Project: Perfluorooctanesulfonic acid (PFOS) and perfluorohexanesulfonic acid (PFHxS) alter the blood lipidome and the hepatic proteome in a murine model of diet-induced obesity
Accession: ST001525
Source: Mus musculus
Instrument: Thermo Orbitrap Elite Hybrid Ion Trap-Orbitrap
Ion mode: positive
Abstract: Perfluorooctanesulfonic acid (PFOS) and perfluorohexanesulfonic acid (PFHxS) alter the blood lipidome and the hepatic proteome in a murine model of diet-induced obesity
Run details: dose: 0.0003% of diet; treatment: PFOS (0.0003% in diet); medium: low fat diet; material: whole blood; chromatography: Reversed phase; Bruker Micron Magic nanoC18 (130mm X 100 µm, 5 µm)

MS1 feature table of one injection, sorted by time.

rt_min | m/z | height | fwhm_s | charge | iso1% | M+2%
46.01 | 1304.313 | 4.1e3 | 46 | - | - | -
46.01 | 429.538 | 3.8e3 | 37 | - | - | -
46.01 | 355.339 | 3.2e3 | 42 | - | - | -
46.01 | 652.175 | 3.2e3 | 29 | - | - | -
46.01 | 828.192 | 3.1e3 | 33 | - | - | -
46.01 | 788.109 | 3.1e3 | 72 | - | - | -
46.15 | 429.652 | 4.0e3 | 50 | - | - | -
46.15 | 637.163 | 2.9e3 | 29 | - | - | -
46.21 | 1096.256 | 1.6e4 | 17 | 1 | 70 | -
46.21 | 1336.342 | 9.3e3 | 50 | - | - | -
46.21 | 1333.342 | 8.8e3 | 58 | - | - | -
46.21 | 1169.274 | 4.6e3 | 33 | - | - | -
46.29 | 601.308 | 2.1e4 | 37 | 1 | 52 | -
46.29 | 801.180 | 1.8e4 | 33 | - | - | -
46.29 | 639.071 | 1.2e4 | 46 | - | - | -
46.29 | 929.265 | 1.2e4 | 21 | - | - | -
46.29 | 689.196 | 6.2e3 | 41 | - | - | -
46.29 | 715.086 | 5.2e3 | 33 | - | - | -
46.29 | 683.006 | 4.5e3 | 76 | - | - | -
46.29 | 508.083 | 4.2e3 | 81 | - | - | -
46.29 | 827.191 | 4.0e3 | 62 | - | - | -
46.29 | 772.077 | 3.7e3 | 74 | - | - | -
46.35 | 383.101 | 4.5e3 | 97 | - | - | -
46.35 | 429.621 | 3.4e3 | 33 | - | - | -
46.42 | 693.152 | 1.7e4 | 29 | 1 | 42 | 28
46.42 | 414.270 | 9.8e3 | 17 | - | - | -
46.42 | 765.154 | 9.0e3 | 54 | 1 | 55 | 43
46.42 | 1135.246 | 6.7e3 | 46 | - | - | -
46.42 | 1056.272 | 6.5e3 | 50 | - | - | -
46.42 | 1298.360 | 6.1e3 | 41 | - | - | -
46.42 | 981.276 | 5.3e3 | 45 | - | - | -
46.42 | 515.412 | 4.7e3 | 33 | - | - | -
46.42 | 1137.248 | 4.6e3 | 46 | - | - | -
46.42 | 1061.250 | 4.5e3 | 46 | - | - | -
46.42 | 1058.273 | 3.9e3 | 50 | - | - | -
46.42 | 985.254 | 3.9e3 | 46 | - | - | -
46.42 | 1131.293 | 3.9e3 | 41 | - | - | -
46.42 | 599.131 | 3.9e3 | 33 | - | - | -
46.42 | 832.239 | 3.4e3 | 37 | - | - | -
46.49 | 367.336 | 7.2e3 | 70 | - | - | -
46.49 | 482.201 | 4.9e3 | 100 | - | - | -
46.49 | 839.173 | 3.9e3 | 37 | - | - | -
46.56 | 429.734 | 3.8e3 | 54 | - | - | -
46.63 | 381.298 | 1.3e4 | 25 | - | - | -
46.77 | 693.115 | 1.3e4 | 16 | - | - | -
46.77 | 559.149 | 1.0e4 | 37 | - | - | -
46.77 | 854.247 | 5.7e3 | 45 | - | - | -
46.77 | 1173.252 | 5.0e3 | 70 | - | - | -
46.77 | 950.196 | 4.0e3 | 41 | - | - | -
46.84 | 434.087 | 1.8e4 | 33 | 1 | 37 | -
46.84 | 374.103 | 1.5e4 | 25 | - | - | -
46.84 | 416.072 | 8.1e3 | 37 | - | - | -
46.84 | 509.099 | 5.9e3 | 36 | - | - | -
46.84 | 699.057 | 5.6e3 | 49 | - | - | -
46.97 | 429.438 | 8.8e3 | 36 | - | - | -
46.97 | 414.057 | 8.5e3 | 78 | - | - | -
46.97 | 535.969 | 7.4e3 | 53 | - | - | -
46.97 | 626.038 | 6.5e3 | 32 | - | - | -
46.97 | 529.120 | 5.6e3 | 33 | - | - | -
46.97 | 550.628 | 5.5e3 | 49 | - | - | -
46.97 | 1056.295 | 5.0e3 | 74 | - | - | -
46.97 | 487.076 | 4.9e3 | 28 | - | - | -
46.97 | 429.576 | 4.6e3 | 36 | - | - | -
47.04 | 417.040 | 2.5e4 | 53 | - | - | -
47.04 | 404.961 | 1.4e4 | 36 | - | - | -
47.04 | 403.981 | 1.4e4 | 41 | - | - | -
47.04 | 461.951 | 1.1e4 | 57 | - | - | -
47.04 | 475.040 | 1.0e4 | 69 | - | - | -
47.04 | 441.336 | 6.5e3 | 24 | - | - | -
47.04 | 430.388 | 6.3e3 | 32 | - | - | -
47.04 | 429.457 | 6.0e3 | 33 | 3 | 94 | -
47.04 | 1057.274 | 5.0e3 | 74 | - | - | -
47.04 | 450.096 | 5.0e3 | 32 | - | - | -
47.04 | 788.108 | 4.8e3 | 37 | - | - | -
47.04 | 683.006 | 4.2e3 | 32 | - | - | -
47.11 | 716.227 | 1.3e4 | 33 | 1 | 52 | -
47.11 | 691.134 | 9.2e3 | 20 | - | - | -
47.11 | 428.601 | 5.8e3 | 28 | - | - | -
47.11 | 399.039 | 4.9e3 | 45 | - | - | -
47.11 | 429.482 | 4.9e3 | 24 | - | - | -
47.17 | 495.266 | 3.0e4 | 119 | - | - | -
47.17 | 551.328 | 2.9e4 | 119 | - | - | -
47.17 | 368.425 | 2.8e4 | 74 | 1 | 27 | -
47.17 | 427.924 | 2.1e4 | 16 | - | - | -
47.17 | 358.048 | 1.8e4 | 41 | - | - | -
47.17 | 363.022 | 1.6e4 | 49 | - | - | -
47.17 | 400.005 | 1.1e4 | 24 | - | - | -
47.17 | 354.193 | 1.1e4 | 37 | - | - | -
47.17 | 429.633 | 8.9e3 | 20 | - | - | -
47.17 | 571.184 | 8.3e3 | 45 | - | - | -
47.17 | 366.013 | 7.9e3 | 24 | - | - | -
47.17 | 384.042 | 7.4e3 | 41 | - | - | -
47.17 | 432.265 | 7.2e3 | 32 | - | - | -
47.17 | 429.605 | 7.2e3 | 24 | - | - | -
47.17 | 504.593 | 6.6e3 | 32 | - | - | -
47.17 | 1097.233 | 6.5e3 | 49 | - | - | -
47.17 | 443.141 | 5.3e3 | 41 | - | - | -
47.38 | 1333.343 | 1.4e4 | 61 | - | - | -
47.38 | 1025.213 | 5.5e3 | 37 | - | - | -
47.45 | 1334.343 | 2.0e4 | 53 | 1 | 125 | 106
47.45 | 713.090 | 1.1e4 | 73 | - | - | -
47.45 | 587.162 | 9.4e3 | 69 | - | - | -
47.45 | 1294.361 | 9.4e3 | 57 | - | - | -
47.45 | 1099.232 | 8.7e3 | 24 | - | - | -
47.45 | 951.194 | 8.0e3 | 61 | - | - | -
47.45 | 1130.292 | 6.9e3 | 20 | 1 | 104 | 97
47.45 | 800.230 | 5.1e3 | 58 | - | - | -
47.51 | 945.198 | 2.9e4 | 24 | 1 | 80 | 57
47.51 | 760.584 | 2.8e4 | 29 | 1 | 49 | -
47.51 | 988.211 | 2.3e4 | 29 | 1 | 75 | 36
47.51 | 1299.316 | 2.1e4 | 37 | 1 | 126 | -
47.51 | 779.150 | 2.0e4 | 29 | 1 | 66 | -
47.51 | 1095.255 | 1.9e4 | 29 | 1 | 95 | 77
47.51 | 914.194 | 1.9e4 | 29 | 1 | 77 | 55
47.51 | 987.210 | 1.8e4 | 33 | - | - | -
47.51 | 785.129 | 1.7e4 | 33 | 1 | 76 | -
47.51 | 1062.227 | 1.7e4 | 24 | 1 | 73 | -
47.51 | 913.192 | 1.6e4 | 24 | - | - | -
47.51 | 1055.295 | 1.5e4 | 24 | 1 | 66 | -
47.51 | 543.136 | 1.5e4 | 33 | - | - | -
47.51 | 985.233 | 1.5e4 | 24 | 1 | 72 | -
47.51 | 765.156 | 1.5e4 | 24 | 1 | 61 | -
47.51 | 1295.361 | 1.4e4 | 33 | 1 | 94 | 75
47.51 | 803.159 | 1.4e4 | 29 | - | - | -
47.51 | 1059.249 | 1.4e4 | 20 | 1 | 100 | 63
47.51 | 1000.786 | 1.3e4 | 50 | 1 | 69 | -
47.51 | 982.254 | 1.3e4 | 29 | - | - | -
47.51 | 1054.294 | 1.3e4 | 29 | - | - | -
47.51 | 1019.216 | 1.3e4 | 29 | 1 | 94 | -
47.51 | 1061.226 | 1.3e4 | 28 | - | - | -
47.51 | 949.197 | 1.3e4 | 37 | - | - | -
47.51 | 670.155 | 1.2e4 | 24 | - | - | -
47.51 | 989.188 | 1.2e4 | 29 | 1 | 99 | 81
47.51 | 1136.247 | 1.1e4 | 24 | 1 | 64 | -
47.51 | 908.236 | 1.0e4 | 29 | 1 | 82 | -
47.51 | 981.276 | 1.0e4 | 24 | - | - | -
47.51 | 980.276 | 9.5e3 | 37 | - | - | -
47.51 | 1135.247 | 9.0e3 | 28 | - | - | -
47.51 | 1169.275 | 8.8e3 | 61 | 1 | 105 | -
47.51 | 677.175 | 8.8e3 | 61 | - | - | -
47.51 | 615.160 | 8.4e3 | 77 | - | - | -
47.51 | 1056.271 | 8.1e3 | 41 | - | - | -
47.51 | 721.202 | 7.8e3 | 53 | - | - | -
47.51 | 839.174 | 7.6e3 | 16 | - | - | -
47.51 | 1098.235 | 6.6e3 | 53 | - | - | -
47.58 | 767.135 | 2.7e4 | 29 | 1 | 67 | 53
47.58 | 620.115 | 2.6e4 | 33 | 1 | 48 | -
47.58 | 601.177 | 2.6e4 | 33 | 1 | 47 | -
47.58 | 801.161 | 2.0e4 | 29 | - | - | -
47.58 | 734.569 | 1.9e4 | 29 | 1 | 55 | -
47.58 | 852.229 | 1.7e4 | 24 | - | - | -
47.58 | 639.072 | 1.7e4 | 65 | - | - | -
47.58 | 983.255 | 1.6e4 | 24 | 1 | 67 | 32
47.58 | 853.231 | 1.5e4 | 24 | 1 | 71 | -
47.58 | 810.599 | 1.4e4 | 29 | - | - | -
47.58 | 751.195 | 1.2e4 | 33 | 1 | 76 | -
47.58 | 786.600 | 1.2e4 | 29 | 2 | 103 | -
47.58 | 609.397 | 1.1e4 | 86 | - | - | -
47.58 | 1057.272 | 1.0e4 | 24 | 1 | 57 | -
47.58 | 636.163 | 1.0e4 | 37 | - | - | -
47.58 | 746.605 | 9.8e3 | 29 | - | - | -
47.58 | 938.283 | 9.1e3 | 33 | 1 | 72 | -
47.58 | 566.053 | 7.1e3 | 98 | - | - | -
47.58 | 906.257 | 6.9e3 | 24 | - | - | -
47.58 | 737.179 | 4.8e3 | 24 | - | - | -
47.65 | 772.236 | 5.6e3 | 41 | - | - | -
47.65 | 737.546 | 5.4e3 | 74 | - | - | -
47.72 | 544.136 | 6.7e3 | 45 | - | - | -
47.86 | 401.342 | 1.9e4 | 38 | 1 | 28 | -
47.99 | 354.193 | 6.7e3 | 37 | - | - | -
48.06 | 427.923 | 9.6e3 | 45 | - | - | -
48.06 | 435.085 | 5.4e3 | 33 | - | - | -
48.06 | 535.969 | 4.1e3 | 21 | - | - | -
48.06 | 354.337 | 4.0e3 | 37 | - | - | -
48.13 | 364.357 | 2.0e4 | 25 | - | - | -
48.13 | 439.203 | 1.5e4 | 123 | - | - | -
48.13 | 489.092 | 1.0e4 | 49 | - | - | -
48.13 | 428.740 | 6.2e3 | 33 | - | - | -
48.13 | 384.041 | 5.2e3 | 33 | - | - | -
48.13 | 429.701 | 3.0e3 | 17 | - | - | -
48.27 | 798.160 | 1.3e4 | 49 | - | - | -
48.27 | 790.246 | 8.7e3 | 24 | - | - | -
48.27 | 435.044 | 4.4e3 | 29 | - | - | -
48.33 | 429.441 | 4.6e3 | 45 | - | - | -
48.40 | 360.067 | 4.9e3 | 33 | - | - | -
48.47 | 797.160 | 2.0e4 | 37 | - | - | -
48.47 | 799.158 | 7.9e3 | 45 | - | - | -
48.47 | 966.295 | 7.6e3 | 54 | - | - | -
48.47 | 1302.318 | 7.2e3 | 24 | - | - | -
48.47 | 860.326 | 6.2e3 | 24 | - | - | -
48.47 | 938.284 | 5.3e3 | 33 | - | - | -
48.47 | 1294.362 | 5.1e3 | 45 | - | - | -
48.54 | 1008.361 | 1.8e4 | 42 | 1 | 95 | 73
48.54 | 624.199 | 1.8e4 | 49 | 1 | 47 | -
48.54 | 730.159 | 1.7e4 | 29 | - | - | -
48.54 | 598.153 | 1.2e4 | 42 | - | - | -
48.54 | 748.188 | 8.3e3 | 29 | - | - | -
48.54 | 980.330 | 7.9e3 | 41 | - | - | -
48.54 | 1158.399 | 7.3e3 | 53 | - | - | -
48.54 | 1169.275 | 7.3e3 | 53 | - | - | -
48.54 | 633.110 | 6.8e3 | 25 | - | - | -
48.54 | 1156.399 | 6.6e3 | 83 | 1 | 84 | -
48.54 | 619.135 | 6.1e3 | 45 | - | - | -
48.54 | 787.603 | 5.7e3 | 33 | - | - | -
48.54 | 419.038 | 5.7e3 | 65 | - | - | -
48.54 | 524.133 | 5.4e3 | 21 | - | - | -
48.61 | 552.331 | 1.2e4 | 37 | - | - | -
48.61 | 736.542 | 1.2e4 | 98 | - | - | -
48.61 | 496.270 | 1.0e4 | 127 | - | - | -
48.61 | 671.172 | 7.4e3 | 25 | - | - | -
48.61 | 1098.255 | 6.9e3 | 41 | - | - | -
48.61 | 1171.273 | 5.7e3 | 37 | - | - | -
48.61 | 493.015 | 5.6e3 | 90 | - | - | -
48.61 | 715.088 | 5.5e3 | 41 | - | - | -
48.82 | 614.159 | 2.7e4 | 53 | - | - | -
48.82 | 656.140 | 1.3e4 | 45 | - | - | -
48.82 | 563.164 | 1.0e4 | 33 | - | - | -
48.82 | 652.194 | 1.0e4 | 42 | - | - | -
48.82 | 671.152 | 9.1e3 | 53 | - | - | -
48.82 | 709.166 | 9.0e3 | 16 | - | - | -
48.82 | 645.204 | 9.0e3 | 62 | - | - | -
48.82 | 587.163 | 8.9e3 | 33 | - | - | -
48.82 | 803.179 | 8.8e3 | 41 | - | - | -
48.82 | 915.197 | 8.4e3 | 41 | - | - | -
48.82 | 789.106 | 8.1e3 | 33 | - | - | -
48.82 | 616.175 | 7.9e3 | 49 | - | - | -
48.82 | 383.141 | 7.0e3 | 70 | - | - | -
48.82 | 488.082 | 6.6e3 | 70 | - | - | -
48.82 | 633.149 | 6.0e3 | 24 | - | - | -
48.88 | 621.112 | 9.2e3 | 45 | - | - | -
48.88 | 843.151 | 5.5e3 | 46 | - | - | -
48.88 | 649.667 | 5.1e3 | 28 | - | - | -
48.95 | 636.162 | 1.5e4 | 24 | 1 | 47 | -
48.95 | 1099.235 | 5.4e3 | 29 | - | - | -
49.09 | 354.337 | 1.1e4 | 53 | - | - | -
49.09 | 354.193 | 1.0e4 | 45 | - | - | -
49.15 | 489.092 | 1.8e4 | 53 | - | - | -
49.15 | 367.336 | 8.0e3 | 77 | - | - | -
49.22 | 615.160 | 9.2e3 | 45 | - | - | -
49.22 | 517.123 | 7.1e3 | 57 | - | - | -
49.22 | 443.141 | 6.0e3 | 98 | - | - | -
49.29 | 476.174 | 1.4e4 | 74 | - | - | -
49.43 | 429.643 | 9.7e3 | 33 | - | - | -
49.43 | 429.441 | 9.1e3 | 49 | - | - | -
49.43 | 446.357 | 8.6e3 | 24 | - | - | -
49.50 | 369.086 | 1.8e4 | 107 | - | - | -
49.50 | 397.117 | 9.0e3 | 53 | - | - | -
49.50 | 354.807 | 7.1e3 | 44 | - | - | -
49.50 | 385.241 | 6.4e3 | 29 | - | - | -
49.70 | 551.502 | 2.3e4 | 95 | - | - | -
49.70 | 547.402 | 2.2e4 | 41 | - | - | -
49.70 | 552.226 | 1.9e4 | 78 | - | - | -
49.70 | 1095.255 | 1.9e4 | 67 | - | - | -
49.70 | 569.384 | 1.5e4 | 49 | - | - | -
49.70 | 720.589 | 1.2e4 | 12 | - | - | -
49.70 | 1003.284 | 1.2e4 | 20 | - | - | -
49.70 | 607.620 | 1.2e4 | 39 | - | - | -
49.70 | 462.949 | 1.1e4 | 87 | - | - | -
49.70 | 747.608 | 9.6e3 | 28 | - | - | -
49.70 | 366.013 | 9.3e3 | 77 | - | - | -
49.70 | 1295.363 | 9.2e3 | 20 | - | - | -
49.70 | 1097.233 | 8.5e3 | 78 | - | - | -
49.70 | 531.102 | 8.0e3 | 28 | - | - | -
49.70 | 699.057 | 7.5e3 | 89 | - | - | -
49.77 | 932.201 | 2.1e4 | 51 | - | - | -
49.77 | 1334.344 | 1.9e4 | 51 | - | - | -
49.77 | 475.040 | 1.4e4 | 128 | - | - | -
49.77 | 471.135 | 8.6e3 | 77 | - | - | -
49.77 | 577.519 | 7.4e3 | 41 | - | - | -
49.83 | 541.120 | 2.8e4 | 71 | 1 | 35 | -
49.83 | 785.129 | 2.4e4 | 23 | - | - | -
49.83 | 461.951 | 1.4e4 | 60 | - | - | -
49.83 | 804.158 | 9.4e3 | 57 | - | - | -
49.90 | 552.019 | 1.2e4 | 77 | - | - | -
49.90 | 493.014 | 1.1e4 | 24 | - | - | -
49.90 | 803.178 | 9.2e3 | 32 | - | - | -
49.96 | 931.202 | 2.9e4 | 39 | - | - | -
49.96 | 435.079 | 1.6e4 | 128 | - | - | -
50.03 | 434.087 | 2.8e4 | 31 | - | - | -
50.03 | 363.022 | 2.2e4 | 76 | - | - | -
50.03 | 641.069 | 1.1e4 | 27 | - | - | -
50.09 | 933.199 | 2.7e4 | 59 | 1 | 72 | -
50.09 | 450.114 | 2.2e4 | 95 | - | - | -
50.09 | 496.201 | 2.1e4 | 67 | - | - | -
50.09 | 698.059 | 1.7e4 | 78 | - | - | -
50.09 | 844.151 | 1.6e4 | 50 | - | - | -
50.09 | 427.924 | 1.6e4 | 80 | - | - | -
50.09 | 368.389 | 1.1e4 | 111 | - | - | -
50.09 | 1170.276 | 1.1e4 | 63 | - | - | -
50.09 | 414.057 | 8.8e3 | 56 | - | - | -
50.15 | 442.011 | 2.8e4 | 47 | - | - | -
50.15 | 534.969 | 2.5e4 | 104 | - | - | -
50.15 | 493.050 | 2.4e4 | 67 | - | - | -
50.15 | 652.193 | 2.3e4 | 51 | 1 | 54 | -
50.15 | 860.324 | 2.3e4 | 31 | - | - | -
50.15 | 786.130 | 2.1e4 | 51 | 1 | 81 | -
50.15 | 504.592 | 2.1e4 | 31 | - | - | -
50.15 | 550.628 | 2.1e4 | 59 | - | - | -
50.15 | 1096.256 | 2.0e4 | 55 | 1 | 97 | -
50.15 | 501.629 | 1.9e4 | 51 | - | - | -
50.15 | 549.057 | 1.9e4 | 63 | - | - | -
50.15 | 487.076 | 1.9e4 | 47 | - | - | -
50.15 | 693.134 | 1.7e4 | 92 | - | - | -
50.15 | 749.495 | 1.7e4 | 39 | - | - | -
50.15 | 509.503 | 1.6e4 | 71 | - | - | -
50.15 | 488.082 | 1.5e4 | 67 | - | - | -
50.15 | 1136.251 | 1.3e4 | 23 | - | - | -
50.15 | 751.137 | 1.2e4 | 31 | - | - | -
50.22 | 989.189 | 2.9e4 | 35 | 1 | 78 | 60
50.22 | 452.174 | 2.9e4 | 51 | - | - | -
50.22 | 624.198 | 2.9e4 | 27 | - | - | -
50.22 | 669.155 | 2.8e4 | 55 | 1 | 62 | -
50.22 | 713.091 | 2.7e4 | 47 | 1 | 45 | -
50.22 | 765.155 | 2.7e4 | 62 | 1 | 72 | -
50.22 | 639.071 | 2.6e4 | 59 | 1 | 61 | -
50.22 | 565.054 | 2.3e4 | 75 | 1 | 55 | -
50.22 | 1335.343 | 2.3e4 | 60 | 1 | 68 | -
50.22 | 751.194 | 2.2e4 | 51 | 1 | 64 | -
50.22 | 358.048 | 2.1e4 | 67 | - | - | -
50.22 | 787.108 | 2.0e4 | 67 | 1 | 53 | -
50.22 | 762.181 | 1.9e4 | 95 | - | - | -
50.22 | 832.293 | 1.8e4 | 35 | - | - | -
50.22 | 1062.231 | 1.8e4 | 35 | 1 | 70 | -
50.22 | 800.230 | 1.8e4 | 67 | 1 | 63 | -
50.22 | 1157.400 | 1.7e4 | 55 | 1 | 68 | -
50.22 | 950.196 | 1.7e4 | 67 | 1 | 88 | 76
50.22 | 684.202 | 1.4e4 | 51 | - | - | -
50.22 | 727.484 | 1.4e4 | 27 | - | - | -
50.22 | 771.078 | 1.3e4 | 75 | - | - | -
50.22 | 817.256 | 1.3e4 | 71 | - | - | -
50.29 | 1220.343 | 2.9e4 | 59 | - | - | -
50.29 | 623.614 | 2.9e4 | 47 | - | - | -
50.29 | 645.203 | 2.6e4 | 92 | - | - | -
50.29 | 1299.317 | 2.4e4 | 39 | - | - | -
50.29 | 765.212 | 2.4e4 | 27 | - | - | -
50.29 | 697.059 | 2.2e4 | 75 | - | - | -
50.29 | 795.220 | 2.0e4 | 50 | - | - | -
50.29 | 563.164 | 1.9e4 | 54 | - | - | -
50.29 | 949.196 | 1.8e4 | 59 | - | - | -
50.29 | 603.139 | 1.7e4 | 99 | - | - | -
50.29 | 491.035 | 1.7e4 | 67 | - | - | -
50.29 | 1003.284 | 1.7e4 | 51 | - | - | -
50.29 | 1294.361 | 1.6e4 | 31 | - | - | -
50.29 | 983.255 | 1.5e4 | 51 | 1 | 82 | -
50.29 | 1054.295 | 1.5e4 | 62 | 1 | 93 | -
50.29 | 452.076 | 1.5e4 | 66 | - | - | -
50.29 | 1296.362 | 1.4e4 | 78 | - | - | -
50.29 | 1156.399 | 1.4e4 | 39 | - | - | -
50.29 | 1061.229 | 1.4e4 | 67 | - | - | -
50.29 | 647.165 | 1.3e4 | 31 | - | - | -
50.29 | 689.230 | 1.3e4 | 51 | - | - | -
50.29 | 623.076 | 1.1e4 | 87 | - | - | -
50.29 | 702.213 | 1.1e4 | 80 | - | - | -
50.29 | 896.225 | 8.9e3 | 31 | - | - | -
50.35 | 987.210 | 2.1e4 | 43 | 1 | 80 | -
50.35 | 483.076 | 1.8e4 | 112 | - | - | -
50.35 | 383.331 | 1.8e4 | 140 | - | - | -
50.35 | 633.149 | 1.6e4 | 51 | - | - | -
50.35 | 791.246 | 1.2e4 | 76 | - | - | -
50.48 | 354.337 | 1.9e4 | 99 | - | - | -
50.55 | 493.387 | 2.9e4 | 71 | 1 | 35 | -
50.55 | 1150.322 | 2.5e4 | 55 | - | - | -
50.55 | 619.152 | 2.0e4 | 76 | - | - | -
50.55 | 727.143 | 1.8e4 | 56 | - | - | -
50.55 | 570.546 | 1.7e4 | 112 | - | - | -
50.55 | 1295.362 | 1.4e4 | 55 | - | - | -
50.55 | 523.375 | 1.3e4 | 60 | - | - | -
50.62 | 397.117 | 7.0e3 | 72 | - | - | -
50.68 | 443.105 | 1.9e4 | 111 | - | - | -
50.74 | 381.297 | 9.6e3 | 77 | - | - | -
50.74 | 485.112 | 7.2e3 | 49 | - | - | -
50.81 | 1078.304 | 6.9e3 | 33 | - | - | -
50.88 | 853.247 | 2.6e4 | 80 | 1 | 42 | -
50.88 | 480.186 | 1.7e4 | 144 | - | - | -
50.88 | 661.180 | 1.1e4 | 76 | - | - | -
50.88 | 918.162 | 9.1e3 | 49 | - | - | -
50.88 | 838.195 | 8.4e3 | 65 | - | - | -
50.88 | 620.152 | 7.3e3 | 61 | - | - | -
50.88 | 353.267 | 6.5e3 | 55 | - | - | -
51.15 | 615.193 | 1.2e4 | 45 | - | - | -
51.15 | 762.505 | 9.2e3 | 37 | - | - | -
51.15 | 701.558 | 9.0e3 | 29 | - | - | -
51.15 | 748.527 | 6.7e3 | 33 | - | - | -
51.15 | 703.213 | 5.7e3 | 24 | - | - | -
51.22 | 740.522 | 2.7e4 | 45 | 1 | 56 | -
51.22 | 568.339 | 2.5e4 | 29 | 1 | 31 | -
51.22 | 724.527 | 2.4e4 | 45 | 1 | 40 | -
51.22 | 692.136 | 2.3e4 | 80 | - | - | -
51.22 | 774.601 | 1.9e4 | 45 | 1 | 37 | -
51.22 | 732.553 | 1.8e4 | 49 | 1 | 48 | -
51.22 | 738.646 | 1.8e4 | 49 | 1 | 46 | -
51.22 | 718.536 | 1.6e4 | 41 | 1 | 56 | -
51.22 | 750.542 | 1.5e4 | 45 | 1 | 55 | -
51.22 | 812.539 | 1.5e4 | 41 | 1 | 43 | -
51.22 | 836.197 | 1.5e4 | 76 | - | - | -
51.22 | 772.621 | 1.4e4 | 49 | - | - | -
51.22 | 768.588 | 1.4e4 | 33 | 1 | 45 | -
51.22 | 810.502 | 1.4e4 | 45 | - | - | -
51.22 | 742.538 | 1.3e4 | 41 | 1 | 57 | -
51.22 | 832.582 | 1.3e4 | 45 | - | - | -
